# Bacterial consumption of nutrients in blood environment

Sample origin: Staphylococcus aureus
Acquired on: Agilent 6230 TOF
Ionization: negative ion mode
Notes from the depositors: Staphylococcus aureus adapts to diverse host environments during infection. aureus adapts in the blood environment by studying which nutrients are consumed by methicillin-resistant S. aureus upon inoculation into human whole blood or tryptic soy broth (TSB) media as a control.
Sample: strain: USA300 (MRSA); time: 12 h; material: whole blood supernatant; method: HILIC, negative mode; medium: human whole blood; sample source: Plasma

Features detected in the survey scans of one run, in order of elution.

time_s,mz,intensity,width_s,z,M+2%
1133,217.019,6.2e3,71,-,-
1134,276.923,8.3e3,31,-,-
1134,190.932,6.5e3,32,-,-
1135,90.132,1.4e4,14,-,-
1135,212.957,1.3e4,32,-,-
1136,240.932,1.1e4,135,-,-
1136,290.933,1.0e4,15,-,-
1136,338.898,7.2e3,7,-,-
1136,322.923,7.1e3,10,-,-
1137,252.935,7.0e3,13,-,-
1137,532.830,6.7e3,15,-,-
1138,424.882,6.3e3,16,-,-
1138,534.853,6.1e3,29,-,-
1139,446.873,7.5e3,34,-,-
1140,444.887,8.4e3,51,-,-
1140,195.939,7.2e3,15,-,-
1140,322.919,6.0e3,7,-,-
1142,352.916,8.6e3,25,-,-
1142,318.934,8.1e3,21,-,-
1142,452.853,7.5e3,7,1,-
1142,528.839,6.5e3,63,-,-
1142,335.928,6.4e3,20,-,-
1142,464.848,6.3e3,91,-,-
1143,198.964,1.1e4,40,-,-
1143,396.911,8.5e3,35,-,-
1143,414.887,8.3e3,53,-,-
1144,283.003,1.0e4,44,-,-
1145,128.975,1.4e4,7,-,-
1146,276.927,6.9e3,15,-,-
1146,505.880,6.2e3,23,-,-
1146,434.869,5.8e3,55,-,-
1147,196.946,1.3e4,89,-,-
1147,289.941,9.9e3,138,-,-
1148,396.905,6.9e3,7,-,-
1148,268.969,6.3e3,11,-,-
1149,111.865,1.1e4,9,-,-
1150,90.132,1.4e4,8,-,-
1150,128.972,1.3e4,21,-,-
1150,211.959,9.9e3,14,-,-
1150,506.864,8.3e3,18,-,-
1150,352.918,8.2e3,5,-,-
1150,456.872,7.4e3,21,-,-
1150,344.914,5.8e3,36,-,-
1151,398.903,8.0e3,92,-,-
1151,460.865,7.4e3,44,-,-
1151,252.934,7.4e3,42,-,-
1151,336.924,6.1e3,10,-,-
1151,468.869,6.0e3,8,-,-
1152,90.139,1.3e4,8,-,-
1152,470.869,7.5e3,34,-,-
1152,530.827,6.6e3,19,-,-
1153,360.894,7.0e3,7,-,-
1154,212.952,1.2e4,6,-,-
1154,262.930,1.0e4,44,-,-
1154,116.955,7.6e3,58,-,-
1155,209.933,1.8e4,8,-,-
1155,209.969,1.8e4,8,-,-
1155,258.920,8.5e3,43,-,-
1156,362.887,1.6e4,67,-,-
1157,466.871,7.2e3,50,-,-
1157,195.936,7.1e3,17,-,-
1158,90.135,1.4e4,8,-,-
1158,368.899,1.2e4,54,-,-
1158,532.836,6.3e3,13,-,-
1159,155.004,2.8e4,8,-,-
1159,489.888,8.4e3,231,-,-
1159,246.940,5.8e3,9,-,-
1160,212.958,1.2e4,4,-,-
1160,294.946,7.3e3,62,-,-
1160,448.859,6.4e3,61,-,-
1160,231.954,5.9e3,55,-,-
1162,354.920,8.5e3,44,-,-
1162,360.887,7.0e3,18,-,-
1162,63.986,5.8e3,21,-,-
1163,236.949,7.6e3,60,-,-
1163,217.017,6.5e3,26,-,-
1163,505.874,6.2e3,8,-,-
1163,516.829,5.9e3,17,-,-
1165,544.831,6.2e3,51,-,-
1166,1021.623,1.1e4,6,-,-
1166,352.918,1.0e4,22,-,-
1166,532.829,6.9e3,18,-,-
1166,484.871,6.9e3,26,-,-
1167,505.881,6.8e3,37,-,-
1168,128.975,1.4e4,22,-,-
1168,450.858,6.1e3,31,-,-
1169,111.863,1.2e4,21,-,-
1169,290.931,8.7e3,5,-,-
1169,335.931,7.5e3,45,-,-
1169,206.959,7.2e3,23,-,-
1169,190.933,6.7e3,26,-,-
1169,145.047,6.0e3,73,-,-
1170,346.908,1.3e4,243,-,-
1170,196.947,1.0e4,8,-,-
1170,506.864,8.3e3,30,-,-
1170,175.967,6.7e3,10,-,-
1170,177.945,6.6e3,352,-,-
1170,336.920,6.0e3,12,-,-
1171,1038.018,7.7e3,8,-,-
1172,414.891,8.3e3,8,-,-
